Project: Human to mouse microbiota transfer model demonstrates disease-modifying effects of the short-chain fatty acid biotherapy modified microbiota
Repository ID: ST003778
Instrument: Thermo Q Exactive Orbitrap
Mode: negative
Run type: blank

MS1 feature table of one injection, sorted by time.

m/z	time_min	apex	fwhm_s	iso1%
99.020	0.19	8.4e4	25	-
122.036	0.24	6.4e4	11	-
120.057	0.25	1.4e5	9	-
136.052	0.25	1.3e5	13	-
148.051	0.25	1.1e5	15	-
121.052	0.25	1.0e5	7	-
150.067	0.25	1.0e5	16	-
130.041	0.25	9.3e4	11	-
110.036	0.25	8.3e4	13	-
225.089	0.25	4.2e4	11	-
107.025	0.25	3.7e4	13	-
144.057	0.25	3.6e4	13	-
91.030	0.64	1.6e5	6	-
136.051	0.64	1.6e5	5	-
111.056	0.64	1.3e5	10	-
186.078	0.64	1.0e5	5	-
148.052	0.64	1.0e5	5	-
124.051	0.64	1.0e5	11	-
138.067	0.64	9.4e4	10	-
122.036	0.64	8.4e4	5	-
149.046	0.64	6.5e4	6	-
107.025	0.64	5.4e4	6	-
134.072	0.64	4.7e4	11	-
190.073	0.64	4.6e4	11	-
161.083	0.64	3.8e4	5	-
165.078	0.64	3.6e4	6	-
145.052	0.65	1.8e5	5	-
120.057	0.65	1.2e5	4	-
150.067	0.65	1.1e5	5	-
133.052	0.65	9.7e4	5	-
121.052	0.65	8.3e4	4	-
130.041	0.65	7.2e4	4	-
147.067	0.65	6.7e4	5	-
177.078	0.65	6.2e4	11	-
175.062	0.65	4.6e4	7	-
162.067	0.65	4.6e4	9	-
183.067	0.65	4.4e4	12	-
144.057	0.88	4.1e4	17	-
134.072	0.93	4.6e4	16	-
145.052	0.94	1.8e5	8	-
163.062	0.94	1.5e5	9	-
136.052	0.94	1.1e5	10	-
133.052	0.94	1.0e5	8	-
130.041	0.94	1.0e5	8	-
148.051	0.94	9.9e4	9	-
121.052	0.94	9.8e4	8	-
186.078	0.94	8.0e4	8	-
177.078	0.94	6.8e4	8	-
147.067	0.94	6.0e4	12	-
110.036	1.01	8.6e4	15	-
122.036	1.01	7.0e4	16	-
90.971	1.42	1.6e5	33	-
375.869	1.58	3.9e4	40	-
238.913	1.66	5.5e4	11	-
210.078	1.73	3.7e4	43	-
146.072	2.10	3.9e4	13	-
136.051	2.32	1.3e5	7	-
150.067	2.32	9.0e4	24	-
186.078	2.32	7.8e4	15	-
144.057	2.32	4.3e4	4	-
107.036	2.61	1.8e5	7	-
92.025	2.61	8.6e4	12	-
148.052	2.66	1.2e5	7	-
121.052	2.66	1.1e5	4	-
122.036	2.66	5.9e4	9	-
189.078	2.66	4.5e4	7	-
130.041	2.85	8.7e4	10	-
121.052	2.85	8.5e4	12	-
175.062	2.85	5.2e4	13	-
375.869	2.87	4.1e4	29	-
160.969	2.95	3.6e4	48	-
666.059	3.06	9.0e4	12	46
736.137	3.08	3.9e4	12	-
473.281	3.12	5.3e4	35	-
220.936	3.14	4.4e4	45	-
224.028	3.15	3.8e4	22	-
489.276	3.15	3.7e4	16	-
241.057	3.19	5.9e4	22	-
166.040	3.19	5.6e4	15	-
118.041	3.22	1.9e5	4	-
159.067	3.22	1.8e5	4	-
186.078	3.22	1.8e5	4	-
150.067	3.22	1.8e5	4	-
157.051	3.22	1.7e5	7	-
133.052	3.22	1.6e5	4	-
134.036	3.22	1.5e5	4	-
122.036	3.22	1.5e5	4	-
105.046	3.22	1.4e5	4	-
175.062	3.22	1.3e5	5	-
147.067	3.22	1.3e5	4	-
198.078	3.22	1.2e5	5	-
162.067	3.22	1.2e5	5	-
189.078	3.22	1.1e5	6	-
177.078	3.22	1.1e5	5	-
173.083	3.22	1.0e5	5	-
121.041	3.22	1.0e5	7	-
172.062	3.22	9.8e4	4	-
240.059	3.22	9.7e4	13	-
144.057	3.22	9.6e4	7	-
116.025	3.22	8.4e4	7	-
110.036	3.22	7.8e4	5	-
210.078	3.22	7.2e4	5	-
146.072	3.22	6.8e4	8	-
297.047	3.22	6.5e4	22	-
201.077	3.22	6.5e4	6	-
135.056	3.22	6.4e4	6	-
200.093	3.22	5.4e4	9	-
135.067	3.22	5.3e4	16	-
183.067	3.22	5.3e4	9	-
149.009	3.22	5.1e4	24	-
155.035	3.22	5.1e4	5	-
160.062	3.22	5.0e4	26	-
158.046	3.22	5.0e4	6	-
216.089	3.22	4.9e4	9	-
164.083	3.22	4.8e4	5	-
173.046	3.22	4.5e4	41	-
224.093	3.22	4.1e4	6	-
337.205	3.22	3.9e4	20	-
134.072	3.22	3.8e4	10	-
169.051	3.22	3.8e4	5	-
146.046	3.22	3.7e4	13	-
396.217	3.22	3.6e4	19	-
339.200	3.25	1.4e5	22	30
353.200	3.25	7.7e4	23	-
372.222	3.25	4.0e4	37	-
397.225	3.26	5.1e4	9	-
339.327	3.26	3.6e4	13	-
91.022	3.28	7.2e4	8	-
225.025	3.28	4.2e4	10	-
309.173	3.31	1.4e5	33	-
311.295	3.31	1.3e5	26	-
160.040	3.31	5.8e4	25	-
130.931	3.31	5.8e4	96	-
385.117	3.31	4.2e4	13	-
213.077	3.31	3.6e4	11	-
170.101	3.31	3.6e4	72	-
255.197	3.33	5.3e4	34	-
297.153	3.34	9.0e4	15	-
170.997	3.34	3.9e4	53	-
188.931	3.34	3.6e4	16	-
271.228	3.36	4.9e4	57	-
284.284	3.36	3.6e4	23	-
187.097	3.37	1.2e5	23	-
248.080	3.37	5.0e4	14	-
312.172	3.37	4.8e4	23	-
536.293	3.37	4.1e4	21	-
297.280	3.37	3.7e4	18	-
317.140	3.39	4.4e4	15	-
283.231	3.41	8.7e4	25	-
100.989	3.41	5.1e4	5	-
283.110	3.42	1.1e5	13	-
95.980	3.42	6.7e4	49	-
327.233	3.42	4.5e4	15	-
277.144	3.42	4.2e4	32	-
225.077	3.44	4.1e4	18	-
249.150	3.45	8.2e4	44	-
145.983	3.45	7.2e4	24	-
254.221	3.45	4.7e4	26	-
451.361	3.45	3.6e4	19	-
101.024	3.47	8.0e4	7	-
263.129	3.47	5.3e4	16	-
270.252	3.47	4.8e4	23	-
220.936	3.47	4.6e4	23	-
218.986	3.47	4.2e4	9	-
225.185	3.48	5.6e4	15	-
222.077	3.50	8.5e4	8	-
293.211	3.50	5.5e4	44	-
238.072	3.50	3.9e4	17	-
133.052	3.51	1.6e5	5	-
198.078	3.51	8.1e4	5	-
146.072	3.51	5.7e4	9	-
261.150	3.51	4.5e4	102	-
269.212	3.53	7.9e4	28	-
237.135	3.53	4.7e4	6	-
107.934	3.53	4.7e4	9	-
299.259	3.55	5.6e4	62	-
532.258	3.55	4.6e4	9	-
207.139	3.55	4.4e4	24	-
277.181	3.55	3.8e4	64	-
212.979	3.56	5.7e4	9	-
241.144	3.56	4.8e4	15	-
201.077	3.56	4.5e4	9	-
282.911	3.56	4.0e4	8	-
249.186	3.56	3.9e4	24	-
456.861	3.56	3.6e4	7	-
195.139	3.58	8.2e4	10	-
168.989	3.58	7.3e4	9	-
302.220	3.58	5.7e4	15	-
111.009	3.58	3.8e4	20	-
239.201	3.58	3.6e4	13	-
295.182	3.59	4.9e4	25	-
742.501	3.59	3.9e4	7	-
233.154	3.61	1.8e5	70	-
140.934	3.61	3.9e4	28	-
236.095	3.62	4.7e4	11	-
197.155	3.62	4.2e4	26	-
435.358	3.62	4.1e4	23	-
536.292	3.62	4.1e4	22	-
306.897	3.62	4.0e4	21	-
179.056	3.62	4.0e4	46	-
